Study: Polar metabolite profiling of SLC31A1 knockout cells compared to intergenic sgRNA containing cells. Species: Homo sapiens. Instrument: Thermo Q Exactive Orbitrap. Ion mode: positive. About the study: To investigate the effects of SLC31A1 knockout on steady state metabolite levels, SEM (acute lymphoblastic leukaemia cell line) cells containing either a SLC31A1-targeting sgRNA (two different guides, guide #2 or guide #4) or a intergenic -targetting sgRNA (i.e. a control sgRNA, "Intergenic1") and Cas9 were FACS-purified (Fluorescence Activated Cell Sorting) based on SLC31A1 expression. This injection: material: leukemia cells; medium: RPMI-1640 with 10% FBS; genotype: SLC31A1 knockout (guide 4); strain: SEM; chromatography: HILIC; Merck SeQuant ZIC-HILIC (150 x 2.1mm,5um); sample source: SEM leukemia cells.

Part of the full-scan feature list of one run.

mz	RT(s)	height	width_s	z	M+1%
201.075	283	2.5e5	28	-	-
201.059	285	2.2e5	28	-	-
477.950	287	5.7e5	8	-	-
344.097	287	4.6e5	24	-	-
241.028	287	2.5e5	10	-	-
221.121	288	7.0e5	42	-	-
127.039	288	5.6e5	38	-	-
328.138	288	3.6e5	37	-	-
211.071	288	2.7e5	31	-	-
200.055	289	1.7e6	37	-	-
193.090	289	1.3e6	33	-	-
73.076	290	2.1e6	6	-	-
83.060	290	2.1e6	7	-	-
101.071	290	1.6e6	6	-	-
112.087	290	1.3e6	6	-	-
97.076	290	1.3e6	6	-	-
140.082	290	1.1e6	7	-	-
98.071	290	9.7e5	7	-	-
136.087	290	8.4e5	11	-	-
127.087	290	4.7e5	11	-	-
170.092	290	4.5e5	11	-	-
286.139	290	4.4e5	25	1	20
152.082	290	4.2e5	9	-	-
156.077	290	3.8e5	8	-	-
202.107	290	3.7e5	42	-	-
117.066	290	2.9e5	11	-	-
219.097	290	2.7e5	29	-	-
120.065	291	1.4e6	9	-	-
89.997	291	1.3e6	38	-	-
128.101	291	4.6e5	6	-	-
414.223	291	3.4e5	38	-	-
413.788	292	3.2e5	42	-	-
227.083	292	3.1e5	13	-	-
814.973	292	2.3e5	48	-	-
154.097	295	1.2e6	14	1	10
182.045	295	6.6e5	42	-	-
136.063	295	5.5e5	13	-	-
202.084	295	4.4e5	16	-	-
243.061	297	3.4e5	38	-	-
221.092	299	1.7e6	20	-	-
418.008	299	3.4e5	44	-	-
126.101	300	2.2e6	17	-	-
120.065	300	1.5e6	9	-	-
124.085	300	4.6e5	16	-	-
206.045	300	3.0e5	17	-	-
199.116	300	2.8e5	14	-	-
172.106	302	2.2e6	17	-	-
152.108	302	3.2e5	13	-	-
217.140	302	3.0e5	16	-	-
128.101	303	2.0e6	17	1	17
158.090	303	4.2e5	14	-	-
130.159	304	1.3e6	16	1	10
414.042	304	4.8e5	32	-	-
136.087	304	4.3e5	7	-	-
137.082	304	4.2e5	8	-	-
140.082	304	4.2e5	5	-	-
163.098	304	2.5e5	7	-	-
414.034	305	1.1e6	62	-	-
413.968	305	6.0e5	56	-	-
413.781	305	4.3e5	49	-	-
140.079	305	3.7e5	16	-	-
118.065	305	3.6e5	21	-	-
413.960	305	3.3e5	56	-	-
176.121	305	2.4e5	14	-	-
83.060	306	1.9e6	13	-	-
101.071	306	5.2e5	7	-	-
187.071	306	4.5e5	14	-	-
159.121	307	1.1e6	6	-	-
123.055	307	7.0e5	8	-	-
152.082	307	4.3e5	15	-	-
379.971	308	7.1e5	62	1	11
89.995	308	3.9e5	53	-	-
380.963	310	4.4e5	49	-	-
414.051	311	2.5e5	6	-	-
111.080	313	1.8e6	39	-	-
123.080	313	6.3e5	31	-	-
413.775	313	3.7e5	20	-	-
414.230	315	4.8e5	48	1	20
90.108	315	4.6e5	51	-	-
89.997	317	1.5e6	11	-	-
89.995	317	4.4e5	10	-	-
413.782	317	4.2e5	8	-	-
103.500	317	3.3e5	65	-	-
396.979	318	4.2e5	49	-	-
417.997	318	3.6e5	52	-	-
212.102	319	7.5e5	10	-	-
353.116	320	2.0e6	7	1	22
414.028	320	8.4e5	9	-	-
268.081	320	5.7e5	11	-	-
198.087	320	5.6e5	8	-	-
403.004	320	5.4e5	7	-	-
237.087	320	4.8e5	14	-	-
212.055	320	4.7e5	9	-	-
200.092	320	4.6e5	16	-	-
315.118	320	4.4e5	10	-	-
398.976	320	3.2e5	8	-	-
222.076	320	2.7e5	10	-	-
97.028	320	2.7e5	23	-	-
152.034	320	2.5e5	48	-	-
135.055	320	2.3e5	11	-	-
309.126	320	2.3e5	6	-	-
243.097	321	2.0e6	9	1	10
170.045	321	1.9e6	9	-	-
180.065	321	1.6e6	7	-	-
302.087	321	1.5e6	8	-	-
244.081	321	1.5e6	9	-	-
199.071	321	1.4e6	8	-	-
198.076	321	1.3e6	15	1	9
172.097	321	1.2e6	8	-	-
290.087	321	1.1e6	7	-	-
229.082	321	9.0e5	10	-	-
272.076	321	7.9e5	6	-	-
114.055	321	7.3e5	60	-	-
166.050	321	7.3e5	9	-	-
209.092	321	6.6e5	22	-	-
257.077	321	6.4e5	7	-	-
179.081	321	6.2e5	7	-	-
260.076	321	5.9e5	10	-	-
297.108	321	4.3e5	9	-	-
277.066	321	3.7e5	9	-	-
226.082	321	3.6e5	8	-	-
141.110	321	3.6e5	23	-	-
231.061	321	3.4e5	6	-	-
303.071	321	3.2e5	9	-	-
208.060	321	3.2e5	7	-	-
151.086	321	3.0e5	9	-	-
325.103	321	3.0e5	45	-	-
265.082	321	2.9e5	8	-	-
288.071	321	2.8e5	16	-	-
168.113	321	2.7e5	9	-	-
335.006	321	2.6e5	7	-	-
296.076	321	2.4e5	14	-	-
286.103	321	2.3e5	13	-	-
362.108	321	2.3e5	38	-	-
356.097	321	2.3e5	10	-	-
127.050	322	2.2e6	7	-	-
241.082	322	2.1e6	8	1	16
160.060	322	1.4e6	34	1	10
190.071	322	1.2e6	10	-	-
273.060	322	1.0e6	7	-	-
226.132	322	8.7e5	7	-	-
207.076	322	7.8e5	10	-	-
256.082	322	7.5e5	33	-	-
132.066	322	6.3e5	15	-	-
248.076	322	3.3e5	10	-	-
205.071	322	3.2e5	8	-	-
186.040	322	2.9e5	11	-	-
247.092	322	2.8e5	16	-	-
358.141	322	2.7e5	10	-	-
218.066	322	2.6e5	13	-	-
350.108	322	2.6e5	14	-	-
358.113	322	2.4e5	11	-	-
346.113	322	2.3e5	20	-	-
287.076	322	2.2e5	36	-	-
240.086	323	8.4e5	13	-	-
345.087	323	6.5e5	11	-	-
195.076	323	6.0e5	8	-	-
170.081	323	5.1e5	16	-	-
245.065	323	5.0e5	17	-	-
344.097	323	4.8e5	21	-	-
145.097	323	4.7e5	16	-	-
109.076	323	4.4e5	11	-	-
313.102	323	3.8e5	13	-	-
142.073	323	3.7e5	10	-	-
266.066	323	3.6e5	14	-	-
330.081	323	3.5e5	16	-	-
210.076	323	3.3e5	41	-	-
142.063	323	3.3e5	10	-	-
314.087	323	3.3e5	13	-	-
181.049	323	3.2e5	7	-	-
357.110	323	3.2e5	7	-	-
271.081	323	2.8e5	11	-	-
223.071	323	2.6e5	15	-	-
139.119	325	1.9e6	3	-	-
217.118	325	1.9e6	15	1	12
276.144	325	1.6e6	13	1	17
329.114	325	1.5e6	9	1	26
173.082	325	1.2e6	13	-	-
173.152	325	1.2e6	6	-	-
103.039	325	8.8e5	37	-	-
251.069	325	8.6e5	8	-	-
108.068	325	7.0e5	11	-	-
173.104	325	7.0e5	13	-	-
298.092	325	4.8e5	10	-	-
173.077	325	3.9e5	10	-	-
328.118	325	3.9e5	8	-	-
238.071	325	2.8e5	13	-	-
156.079	325	2.7e5	9	-	-
178.071	325	2.6e5	18	-	-
242.102	325	2.4e5	15	-	-
301.120	325	2.4e5	8	-	-
420.318	325	2.2e5	99	-	-
92.110	326	9.5e5	3	-	-
199.108	326	4.8e5	15	-	-
173.038	326	4.8e5	16	-	-
233.085	326	3.8e5	17	-	-
191.048	326	3.7e5	16	-	-
173.100	327	2.2e6	11	-	-
173.098	327	1.8e6	13	-	-
274.092	327	1.7e6	16	1	13
